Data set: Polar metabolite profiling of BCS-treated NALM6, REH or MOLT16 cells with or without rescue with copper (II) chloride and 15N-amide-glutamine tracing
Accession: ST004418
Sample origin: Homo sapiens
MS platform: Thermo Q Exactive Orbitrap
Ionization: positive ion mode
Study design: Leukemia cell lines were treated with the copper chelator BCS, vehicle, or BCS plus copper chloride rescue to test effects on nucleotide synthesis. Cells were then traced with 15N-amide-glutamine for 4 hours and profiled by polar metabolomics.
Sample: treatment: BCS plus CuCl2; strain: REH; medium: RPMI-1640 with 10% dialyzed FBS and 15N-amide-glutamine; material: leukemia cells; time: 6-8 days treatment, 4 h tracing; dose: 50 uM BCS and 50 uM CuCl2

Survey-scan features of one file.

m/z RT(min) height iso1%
345.042 10.37 2.0e5 -
249.000 10.37 1.7e5 -
495.109 10.37 1.7e5 -
281.097 10.37 1.6e5 -
462.054 10.37 1.6e5 -
118.050 10.37 1.4e5 -
139.055 10.37 1.4e5 -
214.033 10.37 1.3e5 -
347.107 10.37 1.2e5 -
222.097 10.37 1.2e5 -
133.061 10.39 6.5e5 -
236.124 10.39 6.0e5 -
209.077 10.39 5.8e5 -
160.061 10.39 4.2e5 -
354.101 10.39 3.5e5 -
286.055 10.39 3.5e5 -
410.072 10.39 3.3e5 -
451.049 10.39 3.2e5 -
386.118 10.39 3.2e5 -
184.082 10.39 3.0e5 -
239.139 10.39 3.0e5 -
405.112 10.39 2.7e5 -
362.082 10.39 2.4e5 -
323.059 10.39 2.3e5 -
316.064 10.39 2.2e5 -
310.123 10.39 2.2e5 -
408.112 10.39 2.1e5 -
335.096 10.39 2.0e5 -
367.016 10.39 1.9e5 -
419.079 10.39 1.8e5 -
272.087 10.39 1.7e5 -
134.118 10.39 1.6e5 -
197.045 10.39 1.5e5 -
127.050 10.39 1.5e5 -
349.134 10.39 1.4e5 -
126.019 10.39 1.4e5 -
110.057 10.39 1.3e5 -
290.050 10.39 1.3e5 -
88.022 10.39 1.2e5 -
332.060 10.42 9.2e5 -
285.071 10.42 8.4e5 -
248.123 10.42 8.4e5 -
304.065 10.42 8.0e5 -
324.091 10.42 8.0e5 -
308.097 10.42 7.0e5 -
221.077 10.42 6.7e5 -
307.076 10.42 6.6e5 -
234.060 10.42 5.1e5 -
232.042 10.42 3.4e5 -
175.024 10.42 3.2e5 -
305.049 10.42 2.8e5 -
193.082 10.42 2.1e5 -
272.076 10.42 1.9e5 -
364.086 10.42 1.8e5 -
423.124 10.42 1.7e5 -
396.112 10.42 1.6e5 -
284.097 10.42 1.5e5 -
406.037 10.42 1.4e5 -
312.091 10.42 1.4e5 -
338.341 10.42 1.4e5 -
143.035 10.42 1.4e5 -
275.075 10.42 1.3e5 -
240.050 10.42 1.3e5 -
375.102 10.42 1.3e5 -
460.119 10.42 1.2e5 -
319.064 10.42 1.1e5 -
378.113 10.42 1.1e5 -
367.097 10.44 9.4e5 -
206.066 10.44 8.4e5 -
146.045 10.44 6.3e5 -
260.076 10.44 5.0e5 -
363.053 10.44 4.5e5 -
276.090 10.44 3.9e5 -
277.066 10.44 2.7e5 -
491.090 10.44 2.6e5 -
395.091 10.44 2.4e5 -
379.097 10.44 2.3e5 -
182.045 10.44 2.2e5 -
285.093 10.44 2.0e5 -
384.076 10.44 1.8e5 -
227.183 10.44 1.8e5 -
279.090 10.44 1.8e5 -
496.094 10.44 1.8e5 -
394.096 10.44 1.7e5 -
437.103 10.44 1.6e5 -
355.097 10.44 1.5e5 -
245.065 10.44 1.4e5 -
170.118 10.44 1.4e5 -
380.117 10.44 1.3e5 -
168.029 10.47 8.6e5 -
158.045 10.47 5.3e5 -
247.055 10.47 4.9e5 -
186.040 10.47 4.2e5 -
415.118 10.47 4.1e5 -
290.086 10.47 3.9e5 -
262.102 10.47 3.6e5 -
141.018 10.47 3.5e5 -
140.034 10.47 2.4e5 -
169.013 10.47 2.4e5 -
435.123 10.47 1.6e5 -
189.197 10.47 1.6e5 -
337.134 10.47 1.5e5 -
560.135 10.47 1.3e5 -
350.118 10.49 6.6e5 -
273.071 10.49 6.5e5 -
265.102 10.49 5.4e5 -
407.042 10.49 3.0e5 -
358.097 10.49 2.8e5 -
353.107 10.49 2.5e5 -
394.107 10.49 2.3e5 -
375.089 10.49 2.1e5 -
637.109 10.49 1.7e5 -
243.060 10.49 1.6e5 -
210.040 10.49 1.3e5 -
255.061 10.49 1.2e5 -
246.984 10.51 5.8e5 -
288.070 10.51 5.4e5 -
607.101 10.51 3.3e5 -
338.090 10.51 2.7e5 -
444.078 10.51 2.2e5 -
218.077 10.51 2.0e5 -
317.060 10.51 1.7e5 -
426.067 10.51 1.5e5 -
128.144 10.51 1.0e5 -
264.071 10.54 6.2e5 -
166.065 10.54 2.5e5 -
171.040 10.54 2.0e5 -
439.019 10.54 1.8e5 -
187.022 10.54 1.7e5 -
163.133 10.54 1.5e5 -
209.003 10.59 2.9e5 -
246.060 10.59 2.2e5 -
460.203 10.59 1.4e5 -
381.112 10.59 1.3e5 -
301.052 10.59 8.8e4 -
326.106 10.59 8.2e4 -
201.051 10.61 4.0e5 -
475.095 10.61 2.6e5 -
333.104 10.61 2.3e5 -
461.015 10.61 1.6e5 -
234.077 10.61 1.2e5 -
237.108 10.61 1.1e5 -
388.086 10.61 8.3e4 -
181.090 10.61 8.0e4 -
371.128 10.64 9.1e5 -
220.093 10.64 1.5e5 -
183.040 10.64 1.2e5 -
499.063 10.64 7.7e4 -
399.143 10.64 7.4e4 -
335.072 10.66 3.7e5 -
347.058 10.66 2.0e5 -
626.116 10.66 2.0e5 -
390.102 10.66 1.9e5 -
243.026 10.66 1.4e5 -
431.077 10.66 7.4e4 -
248.087 10.69 1.7e5 -
302.242 10.69 1.1e5 -
160.133 10.69 9.2e4 -
283.018 10.71 1.6e5 -
317.047 10.71 1.1e5 -
372.131 10.71 1.1e5 -
295.076 10.74 3.1e5 -
245.056 10.74 1.4e5 -
134.027 10.74 8.3e4 -
459.088 10.74 7.5e4 -
95.060 10.76 5.5e5 -
280.065 10.76 3.3e5 -
342.042 10.76 1.8e5 -
246.001 10.76 9.1e4 -
507.103 10.79 1.0e5 -
602.956 10.79 8.8e4 -
175.090 10.79 8.2e4 -
151.097 10.79 8.1e4 -
306.081 10.81 4.6e5 -
289.066 10.81 2.8e5 -
112.087 10.81 2.5e5 -
394.077 10.81 1.4e5 -
337.134 10.81 9.4e4 -
330.064 10.81 9.1e4 -
358.075 10.81 8.7e4 -
339.121 10.81 8.5e4 -
598.000 10.83 7.9e5 25
385.026 10.83 3.9e5 -
430.108 10.83 3.6e5 17
392.129 10.83 1.7e5 -
391.035 10.83 1.6e5 -
146.165 10.83 1.2e5 -
250.055 10.83 1.2e5 -
325.063 10.83 1.0e5 -
474.099 10.83 1.0e5 -
472.129 10.83 1.0e5 -
466.130 10.83 9.6e4 -
464.234 10.83 8.0e4 -
311.049 10.83 8.0e4 -
418.108 10.83 7.9e4 -
150.998 10.86 1.5e5 -
280.113 10.86 9.8e4 -
198.149 10.86 8.3e4 -
290.268 10.86 7.8e4 -
447.135 10.86 7.3e4 -
81.045 10.88 9.4e4 -
119.090 10.88 8.9e4 -
484.129 10.91 4.7e5 19
279.081 10.91 1.4e5 -
467.100 10.91 1.0e5 -
362.068 10.93 6.6e5 -
277.054 10.93 1.4e5 -
299.036 10.93 1.2e5 -
313.028 10.93 1.1e5 -
716.120 10.93 7.7e4 -
274.103 10.96 8.9e5 -
251.087 10.96 8.9e5 -
407.042 10.96 8.5e5 -
239.066 10.96 8.2e5 -
104.107 10.96 7.1e5 -
213.087 10.96 6.4e5 -
217.082 10.96 6.1e5 -
201.088 10.96 6.0e5 -
147.077 10.96 5.9e5 -
214.071 10.96 5.6e5 -
215.103 10.96 5.6e5 -
116.071 10.96 5.3e5 -
527.052 10.96 5.3e5 -
196.061 10.96 5.3e5 -
292.113 10.96 5.2e5 -
185.056 10.96 5.0e5 -
154.075 10.96 4.7e5 -
295.112 10.96 4.7e5 -
508.073 10.96 4.4e5 -
289.054 10.96 4.3e5 -
318.080 10.96 3.8e5 -
256.093 10.96 3.8e5 -
186.077 10.96 3.5e5 -
170.058 10.96 3.3e5 -
173.021 10.96 3.2e5 -
149.071 10.96 3.2e5 -
259.092 10.96 3.1e5 -
294.100 10.96 3.1e5 -
388.047 10.96 2.9e5 -
386.091 10.96 2.8e5 -
358.123 10.96 2.5e5 -
167.045 10.96 2.2e5 -
262.091 10.96 2.1e5 -
376.133 10.96 2.1e5 -
137.035 10.96 2.0e5 -
387.102 10.96 1.9e5 -
168.066 10.96 1.9e5 -
343.074 10.96 1.7e5 -
125.000 10.96 1.7e5 -
129.066 10.96 1.7e5 -
184.065 10.96 1.7e5 -
279.090 10.96 1.6e5 -
476.115 10.96 1.4e5 -
388.067 10.96 1.4e5 -
457.303 10.96 1.4e5 -
172.061 10.96 1.4e5 -
380.166 10.96 1.4e5 -
310.110 10.96 1.3e5 -
202.181 10.96 1.2e5 -
158.165 10.96 1.1e5 -
313.142 10.96 1.1e5 -
128.071 10.96 9.9e4 -
273.036 10.98 4.0e5 -
281.037 10.98 1.2e5 -
251.185 10.98 1.1e5 -
161.056 10.98 1.1e5 -
261.071 11.01 7.9e5 13
389.079 11.01 6.2e5 -
318.092 11.01 5.2e5 -
288.060 11.01 1.1e5 -
380.117 11.01 7.7e4 -
236.076 11.03 5.2e5 -
385.086 11.03 3.2e5 -
376.097 11.03 2.6e5 -
259.055 11.03 2.1e5 -
403.097 11.03 1.7e5 -
385.037 11.03 1.5e5 -
288.082 11.03 1.4e5 -
346.075 11.03 1.4e5 -
166.079 11.03 1.0e5 -
393.289 11.03 9.5e4 -
481.130 11.03 9.3e4 -
412.097 11.03 9.2e4 -
378.085 11.03 7.8e4 -
331.076 11.06 8.6e5 13
348.055 11.06 6.9e5 15
338.071 11.06 4.8e5 -
282.081 11.06 4.0e5 -
274.055 11.06 4.0e5 -
275.039 11.06 2.6e5 -
424.108 11.06 2.1e5 -
292.065 11.06 2.0e5 -
450.135 11.06 1.2e5 -
333.093 11.06 1.1e5 -
253.045 11.06 1.1e5 -
534.121 11.06 1.0e5 -
398.091 11.06 9.7e4 -
258.109 11.08 9.5e5 -
247.092 11.08 4.4e5 -
366.101 11.08 3.6e5 -
336.103 11.08 2.6e5 -
746.096 11.08 1.8e5 -
494.126 11.08 1.3e5 -
426.068 11.08 1.2e5 -
254.087 11.08 1.1e5 -
256.263 11.08 9.2e4 -
415.118 11.08 8.9e4 -
310.076 11.11 3.5e5 -
180.051 11.11 3.1e5 -
590.041 11.11 2.8e5 -
422.035 11.11 2.4e5 -
286.055 11.11 1.9e5 -
370.096 11.11 1.7e5 -
547.000 11.11 1.6e5 -
470.113 11.11 1.6e5 -
335.059 11.11 1.3e5 -
216.018 11.11 1.2e5 -
416.081 11.11 1.2e5 -
305.060 11.11 1.1e5 -
210.051 11.11 1.0e5 -
380.081 11.11 9.2e4 -
405.008 11.13 7.4e5 -
584.088 11.13 5.9e5 -
461.103 11.13 2.7e5 -
165.051 11.13 2.0e5 -
200.041 11.13 1.5e5 -
97.029 11.13 1.4e5 -
191.019 11.13 1.3e5 -
548.995 11.13 1.3e5 -
568.058 11.13 1.3e5 -
376.086 11.13 1.2e5 -
328.076 11.13 1.2e5 -
182.045 11.13 1.1e5 -
600.058 11.13 1.0e5 -
194.085 11.13 1.0e5 -
97.027 11.13 9.6e4 -
364.086 11.13 9.5e4 -
266.134 11.13 9.3e4 -
436.106 11.13 9.1e4 -
242.175 11.13 8.2e4 -
419.093 11.13 8.0e4 -
334.089 11.15 8.6e5 15
236.124 11.15 6.2e5 -
589.009 11.15 4.4e5 25
533.964 11.15 3.6e5 -
252.071 11.15 1.9e5 -
222.061 11.15 1.9e5 -
139.018 11.15 1.8e5 -
154.098 11.15 1.2e5 -
753.964 11.15 1.2e5 -
441.065 11.15 1.1e5 -
454.997 11.15 1.1e5 -
627.946 11.15 1.1e5 -
629.939 11.15 1.1e5 -
127.050 11.15 1.0e5 -
141.018 11.15 1.0e5 -
137.059 11.15 9.0e4 -
186.040 11.15 8.7e4 -
171.040 11.15 8.3e4 -
303.081 11.18 7.9e5 -
314.107 11.18 6.4e5 -
334.076 11.18 5.9e5 -
423.032 11.18 5.1e5 -
574.990 11.18 2.2e5 -
479.114 11.18 2.2e5 -
261.060 11.18 1.5e5 -
409.107 11.18 1.4e5 -
305.049 11.18 1.4e5 -
551.954 11.18 1.3e5 -
393.113 11.18 1.1e5 -
553.946 11.18 1.0e5 -
497.125 11.18 9.8e4 -
348.069 11.20 2.8e5 -
761.964 11.20 2.1e5 -
430.029 11.20 2.0e5 -
407.128 11.20 1.9e5 -
311.107 11.20 1.8e5 -
268.066 11.20 1.6e5 -
365.057 11.20 1.1e5 -
442.062 11.23 5.6e5 -
246.984 11.23 5.2e5 -
317.060 11.23 4.0e5 -
759.969 11.23 2.1e5 -
176.038 11.23 1.6e5 -
260.196 11.23 1.1e5 -
342.042 11.23 1.0e5 -
97.991 11.23 1.0e5 -
466.131 11.23 9.5e4 -
277.066 11.25 3.9e5 -
352.086 11.25 3.7e5 -
232.014 11.25 2.9e5 -
422.092 11.25 1.6e5 -
403.144 11.25 1.4e5 -
302.049 11.25 1.2e5 -
350.062 11.25 1.2e5 -
287.039 11.25 1.2e5 -
262.055 11.25 1.1e5 -
506.126 11.25 8.7e4 -
312.114 11.25 7.8e4 -
311.053 11.25 7.7e4 -
